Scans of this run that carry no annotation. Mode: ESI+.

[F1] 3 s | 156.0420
156.042 ... 100 | 113.964 ... 55 | 131.974 ... 36 | 72.938 ... 35 | 74.097 ... 17 | 90.948 ... 16 | 130.063 ... 11 | 115.964 ... 6 | 108.959 ... 4 | 132.976 ... 3 | 114.966 ... 3 | 55.935 ... 3 | 74.938 ... 2 | 146.961 ... 2 | 112.052 ... 2 | 133.974 ... 2

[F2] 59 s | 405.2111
405.211 ... 100 | 84.081 ... 12 | 375.202 ... 10 | 290.718 ... 10 | 116.071 ... 8 | 130.086 ... 8 | 244.240 ... 8 | 70.066 ... 8 | 89.872 ... 6

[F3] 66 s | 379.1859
379.186 ... 100 | 84.081 ... 12 | 279.133 ... 11 | 289.151 ... 6 | 70.066 ... 5 | 146.810 ... 4 | 219.113 ... 4 | 58.038 ... 4

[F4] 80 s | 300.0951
300.095 ... 100 | 84.081 ... 16 | 70.066 ... 14 | 133.032 ... 9 | 282.134 ... 8 | 116.071 ... 8 | 245.238 ... 5 | 265.963 ... 5 | 86.097 ... 5 | 184.238 ... 5

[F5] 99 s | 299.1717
299.171 ... 100 | 84.081 ... 12 | 116.071 ... 6 | 289.001 ... 6 | 219.013 ... 6 | 109.029 ... 6 | 134.976 ... 5

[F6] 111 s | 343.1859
343.187 ... 100 | 101.060 ... 15 | 84.081 ... 15 | 70.066 ... 7 | 173.216 ... 5 | 179.975 ... 5

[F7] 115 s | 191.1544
191.154 ... 100 | 146.060 ... 65 | 84.082 ... 3 | 164.107 ... 2 | 63.047 ... 1

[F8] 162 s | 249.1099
249.109 ... 100 | 84.081 ... 11 | 168.066 ... 8 | 206.081 ... 5 | 86.097 ... 5 | 70.066 ... 5 | 130.065 ... 5 | 222.111 ... 4 | 56.050 ... 4 | 58.932 ... 3

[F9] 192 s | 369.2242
369.225 ... 100 | 84.081 ... 20 | 116.071 ... 15 | 70.066 ... 14 | 86.097 ... 13 | 323.140 ... 9 | 211.951 ... 9 | 239.091 ... 7 | 107.050 ... 7 | 105.070 ... 7 | 103.868 ... 6

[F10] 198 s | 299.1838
299.182 ... 100 | 84.081 ... 16 | 126.091 ... 12 | 70.066 ... 12 | 107.049 ... 10 | 130.066 ... 9 | 81.071 ... 8 | 86.097 ... 8 | 123.044 ... 7 | 258.811 ... 7 | 258.188 ... 7 | 157.100 ... 7 | 145.100 ... 6 | 109.984 ... 6

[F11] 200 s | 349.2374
349.238 ... 100 | 84.081 ... 23 | 133.101 ... 21 | 267.210 ... 19 | 121.101 ... 18 | 313.217 ... 17 | 81.070 ... 16 | 285.220 ... 15 | 107.086 ... 15 | 145.101 ... 15 | 147.117 ... 15 | 273.184 ... 15 | 119.086 ... 14 | 304.190 ... 14 | 95.086 ... 13 | 171.117 ... 13 | 93.071 ... 12 | 70.066 ... 12 | 157.101 ... 12 | 159.117 ... 12 | 183.116 ... 11 | 131.086 ... 11 | 86.097 ... 10 | 79.055 ... 10 | 236.089 ... 10 | 185.133 ... 10 | 105.070 ... 8 | 295.204 ... 8

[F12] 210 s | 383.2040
383.205 ... 100 | 84.081 ... 17 | 70.066 ... 7 | 87.022 ... 5 | 357.123 ... 5 | 116.071 ... 5

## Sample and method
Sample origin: Rattus norvegicus
Acquired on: Q Exactive
Method: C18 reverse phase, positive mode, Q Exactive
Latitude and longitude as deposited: 42.06 N, 87.67 W
Treatment: control diet
Strain: Sprague Dawley
Material: feces
Time: time point 1
Extract: methanol-water methanol-water (1:1)
Dataset: ONR Primary - Stool and Plasma
Tags: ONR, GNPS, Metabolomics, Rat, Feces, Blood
